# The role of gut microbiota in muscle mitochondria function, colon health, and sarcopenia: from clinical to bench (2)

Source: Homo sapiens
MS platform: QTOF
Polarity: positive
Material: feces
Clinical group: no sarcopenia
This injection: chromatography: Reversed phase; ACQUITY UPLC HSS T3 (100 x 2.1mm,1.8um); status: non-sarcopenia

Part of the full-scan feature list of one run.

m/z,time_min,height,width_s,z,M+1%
618.426,9.40,4.6e2,2,-,-
317.247,9.45,5.9e2,4,-,-
320.228,9.45,3.0e2,4,-,-
391.224,9.46,6.1e2,4,-,-
411.322,9.46,4.6e2,3,-,-
89.060,9.46,3.1e2,9,-,-
223.170,9.47,7.3e2,5,-,-
457.278,9.47,2.9e2,10,-,-
107.967,9.50,7.9e2,53,-,-
262.982,9.50,2.7e2,4,-,-
321.239,9.51,3.2e2,8,-,-
443.351,9.52,4.7e2,9,-,-
501.355,9.53,4.5e2,6,-,-
351.214,9.53,3.4e2,3,-,-
149.023,9.56,8.2e2,6,-,-
279.159,9.56,5.9e2,6,-,-
436.305,9.58,4.8e2,3,-,-
80.948,9.58,4.6e2,61,-,-
499.374,9.63,4.3e2,3,-,-
363.214,9.63,3.0e2,2,-,-
349.273,9.65,3.7e2,12,-,-
570.916,9.65,3.0e2,11,-,-
207.159,9.68,3.0e2,7,-,-
130.109,9.69,4.9e2,110,-,-
428.371,9.71,4.4e2,14,-,-
223.169,9.71,2.6e2,3,-,-
517.347,9.72,3.4e2,3,-,-
511.233,9.73,5.1e2,2,-,-
546.353,9.74,5.3e2,2,-,-
581.416,9.74,4.3e2,2,-,-
537.166,9.75,6.2e2,6,1,56
521.193,9.75,5.9e2,2,-,-
775.582,9.75,5.6e2,2,-,-
515.319,9.75,6.4e2,2,-,-
562.380,9.75,3.9e2,2,-,-
505.350,9.75,3.3e2,3,-,-
429.319,9.76,5.6e2,4,-,-
495.343,9.76,5.6e2,2,-,-
501.354,9.77,3.2e2,10,-,-
305.302,9.78,2.7e2,2,-,-
447.309,9.79,4.2e2,2,-,-
295.226,9.80,2.7e2,3,-,-
526.431,9.80,2.6e2,4,-,-
104.993,9.81,7.1e2,20,-,-
333.204,9.84,3.1e2,5,-,-
645.502,9.85,3.8e2,2,-,-
461.361,9.85,3.4e2,3,-,-
553.278,9.87,4.7e2,2,-,-
350.276,9.88,3.4e2,4,-,-
157.975,9.88,3.2e2,3,-,-
80.948,9.89,3.9e2,14,-,-
94.041,9.89,3.5e2,19,-,-
305.303,9.90,3.6e2,5,-,-
295.227,9.90,2.5e2,3,-,-
427.357,9.90,4.7e2,24,-,-
443.350,9.90,4.0e2,16,-,-
324.289,9.92,4.1e2,3,-,-
229.141,9.92,3.4e2,15,-,-
417.299,9.93,6.0e2,3,-,-
501.354,9.93,2.9e2,2,-,-
305.245,9.95,5.2e2,43,-,-
158.964,9.96,4.5e2,94,-,-
538.163,9.96,3.5e2,10,-,-
207.159,9.96,3.4e2,16,-,-
732.544,9.96,2.6e2,3,-,-
553.280,9.98,8.8e2,3,-,-
482.404,9.98,3.0e2,9,-,-
524.371,9.99,4.7e2,8,-,-
688.518,10.00,4.6e2,6,-,-
644.493,10.02,8.0e2,7,-,-
385.346,10.03,4.4e2,35,-,-
570.456,10.05,2.7e2,4,-,-
441.261,10.05,3.5e2,2,-,-
94.041,10.05,2.9e2,4,-,-
433.331,10.06,4.7e2,4,-,-
419.278,10.06,3.3e2,2,-,-
561.395,10.09,5.1e2,6,-,-
445.331,10.11,5.2e2,12,-,-
526.429,10.12,3.6e2,9,-,-
517.370,10.14,6.0e2,7,-,-
485.323,10.14,5.6e2,9,-,-
427.356,10.14,2.9e2,3,-,-
385.346,10.14,5.1e2,17,-,-
425.367,10.15,4.5e2,7,-,-
80.948,10.15,4.1e2,22,-,-
94.041,10.19,3.7e2,21,-,-
195.123,10.19,3.1e2,5,-,-
408.375,10.19,3.1e2,3,-,-
452.320,10.19,2.2e2,4,-,-
441.372,10.20,9.0e2,4,-,-
380.337,10.20,8.5e2,8,-,-
385.292,10.20,7.5e2,7,-,-
363.310,10.20,2.4e2,4,-,-
336.313,10.21,2.9e2,5,-,-
618.427,10.22,7.5e2,3,1,45
341.266,10.22,4.0e2,5,-,-
461.362,10.23,4.8e2,21,-,-
442.264,10.23,4.7e2,7,-,-
443.350,10.23,4.5e2,7,-,-
574.318,10.25,8.3e2,4,1,35
